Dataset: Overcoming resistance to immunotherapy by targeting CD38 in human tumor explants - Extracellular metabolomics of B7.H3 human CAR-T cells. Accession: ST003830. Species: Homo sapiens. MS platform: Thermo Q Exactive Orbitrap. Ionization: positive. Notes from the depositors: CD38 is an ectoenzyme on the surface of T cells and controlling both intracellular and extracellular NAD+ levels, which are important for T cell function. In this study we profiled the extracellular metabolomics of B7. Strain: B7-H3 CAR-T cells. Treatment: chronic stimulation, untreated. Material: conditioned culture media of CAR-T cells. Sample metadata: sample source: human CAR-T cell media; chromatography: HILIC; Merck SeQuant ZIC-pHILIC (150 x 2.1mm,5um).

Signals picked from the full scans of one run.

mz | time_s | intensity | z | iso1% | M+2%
114.091 | 550 | 2.6e6 | - | - | -
406.080 | 550 | 1.9e6 | - | - | -
238.092 | 550 | 1.3e6 | - | - | -
175.119 | 550 | 9.6e5 | - | - | -
367.150 | 550 | 8.8e5 | - | - | -
675.138 | 550 | 7.7e5 | - | - | -
345.077 | 550 | 7.0e5 | - | - | -
242.284 | 550 | 6.7e5 | - | - | -
404.157 | 550 | 6.2e5 | - | - | -
149.023 | 550 | 4.4e5 | - | - | -
440.175 | 550 | 4.3e5 | - | - | -
228.196 | 550 | 4.3e5 | - | - | -
166.053 | 550 | 3.7e5 | - | - | -
574.195 | 550 | 3.1e5 | - | - | -
154.086 | 550 | 3.0e5 | - | - | -
286.151 | 551 | 9.6e5 | - | - | -
165.051 | 551 | 9.6e5 | - | - | -
418.193 | 551 | 6.4e5 | - | - | -
827.641 | 551 | 6.2e5 | - | - | -
152.071 | 551 | 5.1e5 | - | - | -
283.042 | 551 | 5.0e5 | - | - | -
515.190 | 552 | 2.2e6 | - | - | -
302.135 | 552 | 1.6e6 | - | - | -
160.108 | 552 | 7.4e5 | - | - | -
595.125 | 552 | 6.5e5 | - | - | -
249.108 | 553 | 1.9e6 | - | - | -
189.123 | 553 | 8.7e5 | - | - | -
324.117 | 553 | 4.2e5 | - | - | -
357.108 | 554 | 2.8e6 | - | - | -
356.111 | 554 | 1.0e6 | - | - | -
130.064 | 554 | 8.7e5 | - | - | -
950.933 | 554 | 5.7e5 | - | - | -
130.071 | 554 | 4.8e5 | - | - | -
311.124 | 554 | 4.7e5 | - | - | -
187.225 | 554 | 4.4e5 | - | - | -
191.041 | 555 | 2.6e6 | - | - | -
147.063 | 555 | 1.2e6 | - | - | -
147.059 | 555 | 1.1e6 | - | - | -
130.039 | 555 | 1.1e6 | - | - | -
130.062 | 555 | 1.0e6 | - | - | -
